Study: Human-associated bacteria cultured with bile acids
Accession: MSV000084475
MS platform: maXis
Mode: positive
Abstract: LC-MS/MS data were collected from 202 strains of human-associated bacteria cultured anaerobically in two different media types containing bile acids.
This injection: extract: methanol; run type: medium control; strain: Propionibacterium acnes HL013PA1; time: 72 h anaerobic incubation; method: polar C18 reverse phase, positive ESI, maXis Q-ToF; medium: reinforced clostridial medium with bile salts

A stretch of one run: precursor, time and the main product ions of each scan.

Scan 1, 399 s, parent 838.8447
226.940 : 100;
90.956 : 25;
362.918 : 18;
228.951 : 17;
158.945 : 16;
430.905 : 15;
381.123 : 11;
184.061 : 11;
294.929 : 10;
501.194 : 9;
654.642 : 9;
327.149 : 8;
642.858 : 8;
295.853 : 8;
275.171 : 8;
556.887 : 7;
128.938 : 7;
363.919 : 7;
498.825 : 7;
320.854 : 7;
530.894 : 7;
174.942 : 6;
329.218 : 6;
501.289 : 6;
687.476 : 6;
362.703 : 6;
430.839 : 6;
432.754 : 6

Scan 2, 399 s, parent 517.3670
517.365 : 100;
333.069 : 12;
223.047 : 11;
90.951 : 10;
233.078 : 8;
179.054 : 7;
128.940 : 7;
184.875 : 7;
250.166 : 7;
104.079 : 6;
130.952 : 6;
283.257 : 6;
242.832 : 5;
99.025 : 5;
379.236 : 5;
175.021 : 5;
362.918 : 5;
174.936 : 5;
459.331 : 5;
443.254 : 4

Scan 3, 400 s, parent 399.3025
399.306 : 100;
379.180 : 10;
90.954 : 8;
358.148 : 7;
397.425 : 6;
227.117 : 6;
219.206 : 5;
326.784 : 5;
396.413 : 4;
199.080 : 4

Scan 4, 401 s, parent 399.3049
399.303 : 100;
221.214 : 12;
128.918 : 11;
397.275 : 11;
236.139 : 7;
343.215 : 7;
158.022 : 6;
184.879 : 6;
380.327 : 6

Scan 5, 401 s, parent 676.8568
200.938 : 100;
336.916 : 42;
90.956 : 13;
674.439 : 11;
226.937 : 11;
603.830 : 10;
273.108 : 10;
337.116 : 8;
171.101 : 8;
379.907 : 8;
252.861 : 7;
383.287 : 7;
467.301 : 7;
336.712 : 7;
340.150 : 7;
606.325 : 7;
337.286 : 6;
380.918 : 6;
611.425 : 6;
362.313 : 6;
446.908 : 6;
473.895 : 6;
619.421 : 6;
336.978 : 5;
396.256 : 5;
292.859 : 5;
513.311 : 5;
471.054 : 5

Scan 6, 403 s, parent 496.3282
158.949 : 100;
226.940 : 63;
90.957 : 46;
496.321 : 27;
83.041 : 12;
121.048 : 11;
250.126 : 8;
428.294 : 8;
240.259 : 8;
274.104 : 7;
437.210 : 7;
103.962 : 7;
287.139 : 7;
493.238 : 7;
453.259 : 7;
242.899 : 6;
226.864 : 6;
230.989 : 6;
136.033 : 5;
402.300 : 5;
357.129 : 5;
481.129 : 5;
311.283 : 5;
320.222 : 5

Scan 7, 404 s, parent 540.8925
200.940 : 100;
311.284 : 27;
256.256 : 21;
257.251 : 14;
284.281 : 11;
226.946 : 11;
90.956 : 9;
158.955 : 8;
209.074 : 7;
282.275 : 7;
528.478 : 6;
268.063 : 5;
184.877 : 5;
181.069 : 5;
81.047 : 5;
539.358 : 5;
88.055 : 5;
274.259 : 5;
201.944 : 5;
425.294 : 5;
91.034 : 4;
227.944 : 4;
395.010 : 4

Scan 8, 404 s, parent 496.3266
226.941 : 100;
158.949 : 75;
90.956 : 41;
496.324 : 34;
83.043 : 21;
132.969 : 11;
455.321 : 9;
232.995 : 9;
239.070 : 9;
212.224 : 8;
494.243 : 8;
109.045 : 8;
240.226 : 8;
252.866 : 8;
284.162 : 7;
469.249 : 7;
159.954 : 7;
226.867 : 7;
435.312 : 7;
177.038 : 7;
244.835 : 7;
230.212 : 6;
292.856 : 6;
494.407 : 6;
185.878 : 5;
411.405 : 5

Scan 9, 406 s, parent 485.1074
485.110 : 100;
228.227 : 47;
256.256 : 41;
158.951 : 41;
437.258 : 22;
283.265 : 22;
142.960 : 21;
255.225 : 20;
182.939 : 18;
228.177 : 17;
440.740 : 17;
110.084 : 17;
246.230 : 17;
357.141 : 17;
97.081 : 15;
369.004 : 15;
158.090 : 15;
299.079 : 15;
351.152 : 15;
273.169 : 14;
438.277 : 14;
309.140 : 12;
389.241 : 12;
415.276 : 12;
230.241 : 12;
284.259 : 12;
216.913 : 11;
226.023 : 11

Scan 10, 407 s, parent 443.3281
443.328 : 100;
128.935 : 11;
357.142 : 10;
106.949 : 10;
139.103 : 9;
440.337 : 9;
197.077 : 8;
341.262 : 8;
133.084 : 7;
226.006 : 7;
377.230 : 7;
118.950 : 6;
347.090 : 6;
287.114 : 6;
346.056 : 6;
287.150 : 5;
329.184 : 5;
374.295 : 5;
130.048 : 4;
441.441 : 4

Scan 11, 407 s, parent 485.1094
485.107 : 100;
228.224 : 30;
283.253 : 12;
314.203 : 10;
437.458 : 10;
90.959 : 9;
422.987 : 9;
438.263 : 8;
405.215 : 8;
467.312 : 8;
437.255 : 8;
214.001 : 8;
256.258 : 7;
128.937 : 7;
160.102 : 7;
246.230 : 7;
483.213 : 7;
137.082 : 7;
263.102 : 7;
184.876 : 6;
357.139 : 6;
400.212 : 6;
343.139 : 6;
158.943 : 6;
196.966 : 6;
88.055 : 6;
359.287 : 6;
246.084 : 5

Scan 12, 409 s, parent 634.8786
226.939 : 100;
158.947 : 23;
90.956 : 22;
294.855 : 13;
227.942 : 12;
633.161 : 10;
363.846 : 10;
561.982 : 10;
294.922 : 9;
429.057 : 9;
159.956 : 8;
597.000 : 8;
362.921 : 8;
362.840 : 8;
140.048 : 7;
230.123 : 7;
617.059 : 7;
83.040 : 6;
160.956 : 6;
468.900 : 6;
324.130 : 6;
364.925 : 6;
81.008 : 6;
177.081 : 6;
216.093 : 6;
226.870 : 6;
251.187 : 6;
550.986 : 6

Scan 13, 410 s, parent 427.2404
90.956 : 100;
158.949 : 74;
427.242 : 31;
184.881 : 18;
357.141 : 16;
226.934 : 12;
156.998 : 8;
301.131 : 8;
124.022 : 7;
306.143 : 7;
167.094 : 7;
242.837 : 7;
182.109 : 6;
291.139 : 6;
301.275 : 6;
284.803 : 5;
312.893 : 5;
207.084 : 5;
159.954 : 5;
309.127 : 5;
231.087 : 4;
425.283 : 4

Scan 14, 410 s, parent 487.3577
487.358 : 100;
485.110 : 18;
90.955 : 16;
439.262 : 12;
111.064 : 9;
228.219 : 8;
255.212 : 7;
158.949 : 7;
249.095 : 7;
443.269 : 7;
463.222 : 6;
222.893 : 6;
284.799 : 5;
485.352 : 5;
123.062 : 5;
274.266 : 5;
280.867 : 5;
348.278 : 5;
353.120 : 5;
80.924 : 5;
226.940 : 5;
128.937 : 5;
219.071 : 5;
283.249 : 4;
426.184 : 4;
200.942 : 4;
484.474 : 4;
485.321 : 4

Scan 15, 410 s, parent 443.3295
443.335 : 100;
128.937 : 13;
441.334 : 8;
283.255 : 7;
262.856 : 7;
132.968 : 5;
217.069 : 5;
327.215 : 5;
238.038 : 5;
125.899 : 5;
441.244 : 4;
275.148 : 4;
263.846 : 3;
194.075 : 3

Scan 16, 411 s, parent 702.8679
226.941 : 100;
158.948 : 20;
90.958 : 11;
119.067 : 6;
362.916 : 6;
672.429 : 5;
362.839 : 5;
128.938 : 5;
306.247 : 5;
673.413 : 4

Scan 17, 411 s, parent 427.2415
90.958 : 100;
158.950 : 77;
427.245 : 22;
226.944 : 17;
302.283 : 10;
110.085 : 7;
339.237 : 7;
344.131 : 7;
301.135 : 6;
184.878 : 6;
212.188 : 6;
203.927 : 6;
387.201 : 6;
317.141 : 5;
357.139 : 5;
166.145 : 5;
242.834 : 5;
335.217 : 5;
133.080 : 5;
220.997 : 5;
164.910 : 4;
223.044 : 4;
378.245 : 4

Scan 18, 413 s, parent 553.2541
553.253 : 100;
550.628 : 28;
551.623 : 7;
419.178 : 5;
420.184 : 3;
306.902 : 3;
297.271 : 2;
551.556 : 2;
551.582 : 2;
221.110 : 2;
311.287 : 2;
318.202 : 2;
285.115 : 2;
370.308 : 2;
377.265 : 2;
548.918 : 2;
420.139 : 2;
82.924 : 2;
197.071 : 2;
268.299 : 2;
547.037 : 2;
281.986 : 2;
184.886 : 2;
473.211 : 2;
513.398 : 2;
336.915 : 1;
485.290 : 1;
188.068 : 1

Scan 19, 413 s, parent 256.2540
256.253 : 100;
88.057 : 23;
156.050 : 8;
156.073 : 8;
161.110 : 8;
83.065 : 7;
102.074 : 6;
86.041 : 6;
162.991 : 6;
130.103 : 6;
128.935 : 5

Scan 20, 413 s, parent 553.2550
553.255 : 100;
550.631 : 17;
551.633 : 17;
226.939 : 7;
419.170 : 5;
211.024 : 4;
551.339 : 4;
119.070 : 4;
285.101 : 3;
158.953 : 3;
298.356 : 3;
321.229 : 3;
410.099 : 3;
491.279 : 3;
184.882 : 3;
283.258 : 3;
536.396 : 3;
254.934 : 2;
125.004 : 2;
300.285 : 2;
383.166 : 2;
80.929 : 2;
179.051 : 2;
219.081 : 2;
437.269 : 2;
311.279 : 2;
90.961 : 2;
420.181 : 2

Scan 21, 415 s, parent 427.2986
90.957 : 100;
427.302 : 62;
158.950 : 58;
425.283 : 18;
226.942 : 17;
301.140 : 15;
357.140 : 9;
184.884 : 4;
163.135 : 4;
311.279 : 4;
249.169 : 4

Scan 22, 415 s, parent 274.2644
274.266 : 100;
106.068 : 18;
88.056 : 16;
256.254 : 14;
272.313 : 8;
102.072 : 7;
257.270 : 7;
232.116 : 6;
161.085 : 6;
147.084 : 5;
214.754 : 5;
238.091 : 5;
256.723 : 4;
163.086 : 4;
254.242 : 4

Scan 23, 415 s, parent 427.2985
90.958 : 100;
427.300 : 95;
158.948 : 58;
226.942 : 47;
425.281 : 14;
301.131 : 12;
83.066 : 8;
302.207 : 7;
302.165 : 7;
252.869 : 6;
315.131 : 6;
83.037 : 6;
123.062 : 6;
293.130 : 6;
293.154 : 6;
195.083 : 5;
312.138 : 5;
123.023 : 5;
237.093 : 5;
358.150 : 5;
292.960 : 5;
156.930 : 5;
211.179 : 5;
217.034 : 5;
383.211 : 5;
189.001 : 4;
359.134 : 4;
138.048 : 4

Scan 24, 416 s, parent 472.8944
200.941 : 100;
471.327 : 59;
90.962 : 9;
417.337 : 8;
83.040 : 7;
233.173 : 6;
182.875 : 6;
184.875 : 6;
403.316 : 6;
470.219 : 6;
158.946 : 5;
250.165 : 5;
133.066 : 5;
321.196 : 4

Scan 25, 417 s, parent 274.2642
274.264 : 100;
88.056 : 29;
256.253 : 21;
254.237 : 20;
106.067 : 20;
212.223 : 10;
233.120 : 7;
102.075 : 6;
100.061 : 6;
230.236 : 6;
85.081 : 6;
107.071 : 6;
184.872 : 5;
216.088 : 5;
81.013 : 5;
189.115 : 4;
200.089 : 4;
272.109 : 4;
257.249 : 4;
107.963 : 4;
271.307 : 4;
272.255 : 4

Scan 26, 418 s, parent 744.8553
200.939 : 100;
336.921 : 46;
226.938 : 11;
83.041 : 10;
404.912 : 7;
499.160 : 7;
201.941 : 5;
252.866 : 5;
252.161 : 5;
377.237 : 5;
742.498 : 5;
268.949 : 4

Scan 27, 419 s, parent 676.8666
200.939 : 100;
336.922 : 27;
226.941 : 12;
404.904 : 12;
90.957 : 6;
174.044 : 4;
198.016 : 4

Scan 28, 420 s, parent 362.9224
90.957 : 100;
158.949 : 50;
226.938 : 16;
284.289 : 4

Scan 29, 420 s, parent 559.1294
559.126 : 100;
90.958 : 29;
311.286 : 17;
283.252 : 15;
216.910 : 10;
557.371 : 8;
284.266 : 6;
309.030 : 6;
500.266 : 6;
210.176 : 5;
158.947 : 5;
425.148 : 5;
82.925 : 5;
226.941 : 5;
288.143 : 5;
247.013 : 5;
184.882 : 5;
80.929 : 5;
300.280 : 5;
554.862 : 5;
205.020 : 5;
359.205 : 4;
227.028 : 4;
352.900 : 4;
557.542 : 4;
556.318 : 4;
425.180 : 4;
289.903 : 4

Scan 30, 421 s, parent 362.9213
90.958 : 100;
158.950 : 44;
226.941 : 30

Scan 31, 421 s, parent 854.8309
378.911 : 100;
310.922 : 96;
226.939 : 55;
446.902 : 53;
514.893 : 46;
242.930 : 30;
200.938 : 21;
158.951 : 21;
851.587 : 16;
794.600 : 14;
336.917 : 13;
90.958 : 13;
174.938 : 13;
647.430 : 12;
582.887 : 12;
437.215 : 12;
379.910 : 11;
411.185 : 11;
395.128 : 11;
448.915 : 11;
852.626 : 10;
228.931 : 10;
573.169 : 9;
650.923 : 9;
243.931 : 9;
310.854 : 9;
847.048 : 9;
511.150 : 9

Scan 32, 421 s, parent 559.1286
559.129 : 100;
301.198 : 14;
226.939 : 9;
90.959 : 8;
216.928 : 7;
91.039 : 7;
158.949 : 7;
311.286 : 7;
216.910 : 6;
283.252 : 6;
200.939 : 5;
357.050 : 4;
278.196 : 4;
80.928 : 4;
128.937 : 4;
352.905 : 3;
357.134 : 3;
101.104 : 3;
252.869 : 3;
302.053 : 3;
312.291 : 3;
355.057 : 3;
110.996 : 3;
452.230 : 3;
255.229 : 3;
286.994 : 3;
556.524 : 3;
153.037 : 3

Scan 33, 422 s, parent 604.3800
200.940 : 100;
604.387 : 48;
128.939 : 10;
602.362 : 9;
158.947 : 7;
601.408 : 7;
83.041 : 6;
288.139 : 6;
303.187 : 5;
267.966 : 5;
328.313 : 4;
548.317 : 4
